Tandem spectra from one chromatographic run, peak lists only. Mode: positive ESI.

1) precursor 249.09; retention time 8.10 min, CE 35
-----
#1 173.04=1000
#2 114.98=324
#3 117.09=116
#4 175.07=70
#5 101.03=57
#6 230.97=44
#7 207.99=35
#8 174.19=32
-----

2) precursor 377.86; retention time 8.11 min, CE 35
-----
#1 309.95=1000
#2 308.01=426
#3 309.23=257
#4 310.94=134
-----

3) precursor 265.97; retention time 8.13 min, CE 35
-----
#1 249.04=1000
#2 170.11=53
#3 213.17=43
-----

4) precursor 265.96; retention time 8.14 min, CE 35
-----
#1 249.08=1000
#2 170.06=47
#3 185.17=34
#4 213.05=34
-----

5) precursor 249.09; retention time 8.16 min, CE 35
-----
#1 173.03=1000
#2 114.92=316
#3 117.15=101
#4 174.94=78
#5 101.04=65
#6 154.04=56
#7 231.10=51
#8 116.54=49
#9 174.11=43
#10 208.06=42
-----

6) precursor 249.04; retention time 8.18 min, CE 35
-----
#1 173.03=1000
#2 114.96=325
#3 117.04=135
#4 175.04=77
#5 101.10=57
#6 230.91=57
#7 208.05=30
-----

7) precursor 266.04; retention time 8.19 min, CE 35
-----
#1 249.04=1000
#2 170.07=36
#3 213.09=32
-----

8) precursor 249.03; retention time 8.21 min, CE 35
-----
#1 173.01=1000
#2 115.05=297
#3 117.13=107
#4 175.10=54
#5 101.03=49
#6 231.10=44
#7 207.92=33
#8 174.33=30
-----

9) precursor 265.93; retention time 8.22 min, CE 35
-----
#1 249.06=1000
#2 170.02=34
-----

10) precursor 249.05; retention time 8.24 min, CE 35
-----
#1 172.99=1000
#2 114.95=297
#3 117.12=120
#4 174.99=63
#5 101.04=58
#6 153.93=53
#7 231.06=43
#8 173.92=35
#9 207.94=30
-----

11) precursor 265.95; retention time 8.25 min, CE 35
-----
#1 249.02=1000
#2 170.11=42
-----

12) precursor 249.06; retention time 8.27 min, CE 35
-----
#1 172.99=1000
#2 115.04=327
#3 117.05=126
#4 175.14=80
#5 101.12=69
#6 174.11=66
#7 154.09=57
#8 231.09=42
#9 208.10=39
-----

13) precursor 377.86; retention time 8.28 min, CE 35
-----
#1 310.01=1000
#2 308.00=443
#3 309.21=249
#4 311.04=105
-----

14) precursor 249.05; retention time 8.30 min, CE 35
-----
#1 173.04=1000
#2 114.91=294
#3 117.01=126
#4 175.00=65
#5 231.19=51
#6 101.11=46
#7 154.10=39
-----

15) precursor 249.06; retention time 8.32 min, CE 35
-----
#1 172.96=1000
#2 115.05=320
#3 117.08=120
#4 175.06=70
#5 101.04=66
#6 231.16=49
#7 154.04=43
#8 174.05=36
#9 208.01=32
-----

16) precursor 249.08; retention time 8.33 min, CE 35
-----
#1 172.98=1000
#2 115.04=338
#3 117.11=114
#4 175.01=74
#5 230.91=56
#6 101.06=54
#7 154.07=53
#8 173.99=46
-----

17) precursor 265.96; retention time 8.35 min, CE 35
-----
#1 249.06=1000
-----

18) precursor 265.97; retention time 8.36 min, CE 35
-----
#1 249.02=1000
-----

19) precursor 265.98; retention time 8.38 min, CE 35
-----
#1 249.02=1000
-----

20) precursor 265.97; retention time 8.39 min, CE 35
-----
#1 249.05=1000
-----

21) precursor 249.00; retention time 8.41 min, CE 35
-----
#1 172.99=1000
#2 115.07=328
#3 117.10=120
#4 175.14=89
#5 153.98=84
#6 231.20=59
#7 101.04=56
-----

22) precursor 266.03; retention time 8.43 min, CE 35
-----
#1 249.02=1000
-----

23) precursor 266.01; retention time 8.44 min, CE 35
-----
#1 249.04=1000
-----

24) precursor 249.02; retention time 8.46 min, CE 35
-----
#1 173.01=1000
#2 115.07=320
#3 117.15=129
#4 154.07=88
#5 175.00=75
#6 101.07=53
#7 230.96=43
#8 174.29=39
-----

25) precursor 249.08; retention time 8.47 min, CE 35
-----
#1 173.03=1000
#2 115.00=320
#3 117.16=101
#4 230.96=69
#5 175.10=64
#6 153.99=61
#7 100.95=48
#8 174.08=34
-----

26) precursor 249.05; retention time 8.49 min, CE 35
-----
#1 172.99=1000
#2 114.93=291
#3 116.98=129
#4 174.90=66
#5 230.96=53
#6 101.02=47
#7 153.94=34
-----

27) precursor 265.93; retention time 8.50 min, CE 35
-----
#1 249.01=1000
-----

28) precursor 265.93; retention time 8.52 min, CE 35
-----
#1 249.08=1000
-----

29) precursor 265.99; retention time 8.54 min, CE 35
-----
#1 249.06=1000
-----

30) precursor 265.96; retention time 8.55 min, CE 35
-----
#1 249.14=1000
-----

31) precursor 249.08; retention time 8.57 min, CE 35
-----
#1 172.98=1000
#2 115.00=296
#3 117.02=115
#4 174.98=74
#5 101.10=69
#6 231.05=53
#7 154.07=42
#8 174.10=38
-----

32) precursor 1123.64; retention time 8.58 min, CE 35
-----
#1 1065.63=1000
#2 1066.65=618
#3 1105.68=231
#4 1067.61=191
#5 1106.65=147
#6 994.61=72
#7 1107.75=61
#8 1037.63=44
#9 995.60=40
#10 1038.60=31
-----

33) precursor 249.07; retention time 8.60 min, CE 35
-----
#1 173.02=1000
#2 115.04=325
#3 117.06=126
#4 175.11=90
#5 101.07=52
#6 231.18=47
#7 154.05=35
#8 174.16=32
-----

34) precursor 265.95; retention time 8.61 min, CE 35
-----
#1 249.02=1000
-----

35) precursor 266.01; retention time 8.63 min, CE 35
-----
#1 248.97=1000
-----

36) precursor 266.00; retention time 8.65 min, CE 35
-----
#1 249.04=1000
-----

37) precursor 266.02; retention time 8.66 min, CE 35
-----
#1 249.06=1000
-----

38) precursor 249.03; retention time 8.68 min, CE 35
-----
#1 172.99=1000
#2 115.06=326
#3 116.99=119
#4 100.91=58
#5 230.89=55
#6 175.06=54
#7 208.02=44
#8 174.00=38
#9 154.06=33
-----

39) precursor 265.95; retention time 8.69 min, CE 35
-----
#1 249.14=1000
-----

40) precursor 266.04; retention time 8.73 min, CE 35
-----
#1 249.05=1000
-----

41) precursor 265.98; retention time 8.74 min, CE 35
-----
#1 249.06=1000
-----

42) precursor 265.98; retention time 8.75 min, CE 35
-----
#1 249.03=1000
-----

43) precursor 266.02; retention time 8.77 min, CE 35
-----
#1 249.21=1000
#2 248.54=103
-----

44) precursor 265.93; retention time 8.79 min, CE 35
-----
#1 249.03=1000
-----

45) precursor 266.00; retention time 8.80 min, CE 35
-----
#1 249.02=1000
-----

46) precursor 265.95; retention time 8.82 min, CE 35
-----
#1 249.15=1000
-----

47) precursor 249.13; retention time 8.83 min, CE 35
-----
#1 172.99=1000
#2 114.94=322
#3 117.08=107
#4 231.13=71
#5 174.09=61
#6 174.97=54
#7 101.05=52
-----

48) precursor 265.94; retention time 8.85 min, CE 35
-----
#1 249.10=1000
-----

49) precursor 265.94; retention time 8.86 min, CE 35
-----
#1 249.02=1000
-----

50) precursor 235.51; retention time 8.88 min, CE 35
-----
#1 86.02=1000
#2 87.04=60
#3 214.04=31
-----

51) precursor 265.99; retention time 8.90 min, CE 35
-----
#1 249.06=1000
-----

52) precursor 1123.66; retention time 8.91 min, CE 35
-----
#1 1065.59=1000
#2 1066.60=652
#3 1105.63=206
#4 1106.61=195
#5 1067.62=190
#6 994.57=67
#7 1107.76=58
#8 995.55=55
#9 1095.71=38
#10 1037.53=38
#11 1038.61=36
#12 863.49=31
-----

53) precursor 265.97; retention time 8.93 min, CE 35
-----
#1 249.06=1000
-----

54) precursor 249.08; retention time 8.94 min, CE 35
-----
#1 173.00=1000
#2 114.97=320
#3 117.13=109
#4 231.10=57
#5 100.96=57
#6 175.05=47
#7 174.02=34
-----

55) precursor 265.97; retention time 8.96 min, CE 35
-----
#1 249.04=1000
-----

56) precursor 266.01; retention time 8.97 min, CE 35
-----
#1 249.08=1000
-----

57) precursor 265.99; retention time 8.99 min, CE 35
-----
#1 249.08=1000
-----

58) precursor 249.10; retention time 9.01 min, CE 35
-----
#1 173.02=1000
#2 114.94=318
#3 116.99=123
#4 230.99=73
#5 101.06=66
#6 175.09=47
#7 174.18=45
#8 208.05=35
-----

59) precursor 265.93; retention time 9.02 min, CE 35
-----
#1 249.03=1000
-----

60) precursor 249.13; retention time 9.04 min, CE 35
-----
#1 172.99=1000
#2 114.95=295
#3 117.12=130
#4 174.96=80
#5 174.03=62
#6 101.07=59
#7 231.03=55
#8 207.91=32
-----

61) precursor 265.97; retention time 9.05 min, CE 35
-----
#1 249.06=1000
-----

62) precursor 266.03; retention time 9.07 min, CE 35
-----
#1 249.07=1000
-----

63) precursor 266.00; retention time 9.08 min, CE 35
-----
#1 249.03=1000
-----

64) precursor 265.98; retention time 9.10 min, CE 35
-----
#1 249.04=1000
-----

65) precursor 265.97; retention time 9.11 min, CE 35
-----
#1 249.02=1000
-----

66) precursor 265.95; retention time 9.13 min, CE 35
-----
#1 249.03=1000
-----

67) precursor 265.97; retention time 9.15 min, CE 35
-----
#1 249.03=1000
-----

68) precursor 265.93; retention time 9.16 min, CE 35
-----
#1 249.01=1000
-----

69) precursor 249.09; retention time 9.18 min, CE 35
-----
#1 173.02=1000
#2 114.93=325
#3 117.09=134
#4 101.03=74
#5 230.98=68
#6 174.26=60
#7 175.04=58
#8 208.05=42
-----

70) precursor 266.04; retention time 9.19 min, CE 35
-----
#1 249.20=1000
#2 248.57=83
-----

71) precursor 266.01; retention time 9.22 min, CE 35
-----
#1 249.04=1000
-----

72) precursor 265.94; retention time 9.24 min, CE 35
-----
#1 249.03=1000
-----

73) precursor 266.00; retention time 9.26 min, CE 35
-----
#1 249.05=1000
-----

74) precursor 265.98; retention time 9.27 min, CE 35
-----
#1 249.15=1000
-----

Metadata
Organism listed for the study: Lotus japonicus
Mass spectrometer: LTQ-FT (Thermo Fisher Scientific)
Run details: ecotype: B-129; tissue: leaf; organism: Lotus japonicus
Title: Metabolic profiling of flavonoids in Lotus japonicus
